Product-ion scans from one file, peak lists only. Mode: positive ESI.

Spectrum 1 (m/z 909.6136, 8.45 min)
173.9309 <0.149>
175.8857 <0.120>
371.2763 <0.168>
544.0524 <0.164>
630.5500 <0.539>
631.5502 <0.528>
632.5562 <1.000>
695.9829 <0.148>
852.5988 <0.172>

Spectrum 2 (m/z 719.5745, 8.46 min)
184.0727 <1.000>
185.0763 <0.191>
186.0777 <0.053>
719.5679 <0.105>

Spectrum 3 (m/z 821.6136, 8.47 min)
58.9048 <0.111>
113.9640 <0.138>
184.0727 <1.000>
185.0756 <0.276>
185.9812 <0.174>
186.0771 <0.264>
340.2911 <0.173>
512.4036 <0.165>
686.5807 <0.180>

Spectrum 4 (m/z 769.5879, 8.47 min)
91.0756 <0.039>
102.9856 <0.040>
146.9819 <0.173>
184.0728 <1.000>
185.0768 <0.142>
186.0770 <0.059>
313.2768 <0.055>
518.4767 <0.056>
555.4315 <0.045>
586.4879 <0.153>
705.3865 <0.071>
710.4782 <0.162>

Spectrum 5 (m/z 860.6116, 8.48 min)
60.1160 <0.094>
60.1324 <0.089>
79.3186 <0.084>
90.6775 <0.097>
91.2922 <0.226>
103.5850 <0.086>
157.2880 <0.098>
184.0724 <1.000>
469.5686 <0.120>

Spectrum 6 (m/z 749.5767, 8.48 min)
67.0542 <0.030>
79.0541 <0.035>
81.0697 <0.045>
93.0696 <0.049>
95.0855 <0.041>
121.1010 <0.038>
184.0727 <1.000>
185.0763 <0.341>
186.0772 <0.252>
187.0802 <0.042>
279.2671 <0.042>
364.2593 <0.129>
365.2625 <0.107>
385.2724 <0.332>
386.2756 <0.502>
608.5090 <0.037>
749.5797 <0.127>

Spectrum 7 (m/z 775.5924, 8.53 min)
62.0941 <0.050>
72.0779 <0.047>
141.1032 <0.047>
161.9678 <0.046>
184.0727 <1.000>
185.0767 <0.303>
186.0774 <0.227>
349.8657 <0.055>
385.2748 <0.242>
386.2751 <0.224>
775.5864 <0.095>

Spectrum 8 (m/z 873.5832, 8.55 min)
71.0857 <0.984>
78.9029 <0.550>
85.1008 <1.000>
134.8448 <0.666>
178.9170 <0.741>
406.0279 <0.675>
613.5507 <0.948>

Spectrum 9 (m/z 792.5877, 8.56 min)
184.0728 <1.000>
792.5861 <0.054>

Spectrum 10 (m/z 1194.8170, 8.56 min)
151.8341 <0.672>
221.1997 <0.637>
234.9832 <0.563>
354.8928 <0.706>
619.2833 <0.834>
654.8022 <0.645>
661.0265 <0.717>
729.2825 <1.000>
756.3788 <0.754>
777.2216 <0.854>
1097.4149 <0.821>

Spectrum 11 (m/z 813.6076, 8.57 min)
67.0324 <0.075>
109.1013 <0.097>
112.0302 <0.085>
164.9280 <0.083>
184.0730 <1.000>
185.0759 <0.274>
186.0778 <0.207>
240.8741 <0.093>
367.1125 <0.100>
477.1910 <0.104>
563.2155 <0.100>
813.6069 <0.167>

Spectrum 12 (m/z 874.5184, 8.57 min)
72.9701 <0.099>
78.0366 <0.080>
79.9264 <0.086>
82.0203 <0.092>
132.0409 <0.098>
169.0145 <0.121>
240.9712 <0.098>
263.3206 <0.104>
266.8040 <0.105>
512.2609 <0.116>
591.5317 <1.000>

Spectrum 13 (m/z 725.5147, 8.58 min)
51.9265 <0.065>
82.9264 <0.081>
86.0520 <0.075>
241.0790 <0.094>
405.2047 <0.094>
422.9510 <0.104>
455.2017 <0.091>
472.7887 <0.101>
725.5152 <1.000>

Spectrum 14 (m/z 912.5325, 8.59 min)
117.1579 <0.124>
168.0725 <0.152>
353.6901 <0.143>
497.4992 <0.125>
579.3692 <0.157>
629.5467 <1.000>
667.7732 <0.171>
834.0642 <0.153>

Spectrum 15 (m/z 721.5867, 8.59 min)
184.0728 <1.000>
185.0762 <0.304>
186.0775 <0.172>
285.2413 <0.445>
286.2445 <0.271>
313.2722 <0.360>
314.2755 <0.410>
523.4750 <0.126>
524.4739 <0.628>
607.9110 <0.035>

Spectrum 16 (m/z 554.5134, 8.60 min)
51.7077 <0.265>
51.7641 <0.250>
54.5914 <0.234>
59.8613 <0.296>
75.1727 <0.328>
91.2936 <0.680>
108.4914 <0.295>
181.3783 <0.380>
209.4217 <0.354>
264.2674 <1.000>
493.1340 <0.422>

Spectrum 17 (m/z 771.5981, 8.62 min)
60.9436 <0.052>
65.9453 <0.056>
184.0730 <1.000>
185.0765 <0.389>
186.0778 <0.196>
197.0231 <0.072>
440.8748 <0.082>
471.5359 <0.073>

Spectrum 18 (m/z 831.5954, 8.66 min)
184.0732 <0.661>
313.2726 <0.813>
537.5207 <1.000>
615.8933 <0.270>
716.9152 <0.260>

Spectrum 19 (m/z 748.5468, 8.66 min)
71.0857 <0.037>
85.1010 <0.053>
184.0727 <1.000>
185.0760 <0.257>
186.0775 <0.109>
385.2718 <0.144>
563.5365 <0.240>

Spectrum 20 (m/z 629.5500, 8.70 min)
52.4140 <0.209>
56.6400 <0.238>
91.2925 <0.333>
98.7274 <0.236>
341.3051 <0.898>
572.2407 <0.294>
629.5490 <1.000>

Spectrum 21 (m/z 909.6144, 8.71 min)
93.1210 <0.057>
98.9678 <0.058>
268.9638 <0.061>
318.9010 <0.062>
341.3039 <0.177>
342.3070 <0.299>
343.0009 <0.058>
343.3095 <0.145>
471.6846 <0.063>
630.5507 <0.443>
631.5556 <0.495>
632.5582 <1.000>

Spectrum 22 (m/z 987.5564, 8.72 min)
341.3045 <0.259>
590.0414 <0.222>
629.5479 <1.000>
665.7958 <0.193>
686.7753 <0.201>
833.0848 <0.224>

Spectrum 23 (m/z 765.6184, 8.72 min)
184.0726 <1.000>
185.0773 <0.210>
232.2336 <0.094>
290.3390 <0.106>
547.0510 <0.119>
551.9109 <0.124>

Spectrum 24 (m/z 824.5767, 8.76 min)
71.0853 <0.334>
184.0736 <0.382>
272.2222 <0.167>
347.1907 <0.175>
357.2572 <0.155>
361.7053 <0.176>
598.7955 <0.179>
638.4767 <0.182>
639.5676 <1.000>
688.8614 <0.205>

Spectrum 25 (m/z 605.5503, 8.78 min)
54.0387 <0.224>
67.0438 <0.268>
75.1102 <0.269>
605.5446 <1.000>

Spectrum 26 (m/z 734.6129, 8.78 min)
184.0727 <1.000>

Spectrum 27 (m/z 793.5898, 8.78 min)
156.9580 <0.036>
184.0727 <1.000>
185.0759 <0.119>
580.3857 <0.032>
585.6821 <0.037>
618.8593 <0.046>
652.5285 <0.049>
793.5919 <0.068>

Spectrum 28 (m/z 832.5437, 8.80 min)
178.8493 <0.032>
184.0728 <1.000>
259.0261 <0.034>
512.8862 <0.035>
539.8110 <0.034>
734.5713 <0.197>

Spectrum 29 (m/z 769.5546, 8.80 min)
184.0728 <1.000>
185.0765 <0.126>
608.4643 <0.033>
628.5352 <0.234>

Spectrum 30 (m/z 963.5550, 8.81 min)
184.0706 <0.236>
186.1942 <0.248>
286.7103 <0.253>
306.2061 <0.231>
432.2166 <0.253>
605.5457 <1.000>

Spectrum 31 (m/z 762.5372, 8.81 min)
184.0727 <1.000>
185.0765 <0.185>
186.0773 <0.074>
378.2772 <0.056>
385.2723 <0.241>
670.4899 <0.036>
694.6135 <0.031>

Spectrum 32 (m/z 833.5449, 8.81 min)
74.0486 <0.050>
184.0728 <1.000>
185.0773 <0.129>
556.3048 <0.055>
562.2468 <0.053>
735.5776 <0.219>
795.6881 <0.056>

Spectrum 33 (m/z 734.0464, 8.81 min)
184.0728 <1.000>

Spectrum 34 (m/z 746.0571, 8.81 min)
146.9812 <0.055>
184.0728 <1.000>
185.0764 <0.120>
186.0769 <0.037>

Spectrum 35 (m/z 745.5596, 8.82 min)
146.9815 <0.032>
184.0728 <1.000>
185.0764 <0.107>

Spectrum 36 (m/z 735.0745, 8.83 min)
184.0728 <1.000>
185.0763 <0.107>

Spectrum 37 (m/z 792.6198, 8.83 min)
184.0728 <1.000>
651.5331 <0.039>
734.5652 <0.075>

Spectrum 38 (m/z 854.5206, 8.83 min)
78.8800 <0.175>
146.9814 <0.325>
153.9411 <0.185>
176.9332 <0.177>
366.1870 <0.175>
492.3324 <0.189>
577.5522 <0.385>
697.4775 <0.330>
756.5485 <1.000>

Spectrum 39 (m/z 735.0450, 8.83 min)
184.0727 <1.000>
185.0761 <0.078>

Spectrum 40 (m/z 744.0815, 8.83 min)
184.0727 <1.000>

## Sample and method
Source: Homo sapiens
MS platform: Thermo Q Exactive Orbitrap
This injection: material: prostate cancer cells; genotype: empty vector control; strain: CWR22res; extract: butanol-methanol 1:1; chromatography: Reversed phase; Acquity CSH C18 (100 x 2.1mm, 1.7um); condition: CWR22res_EV
Dataset: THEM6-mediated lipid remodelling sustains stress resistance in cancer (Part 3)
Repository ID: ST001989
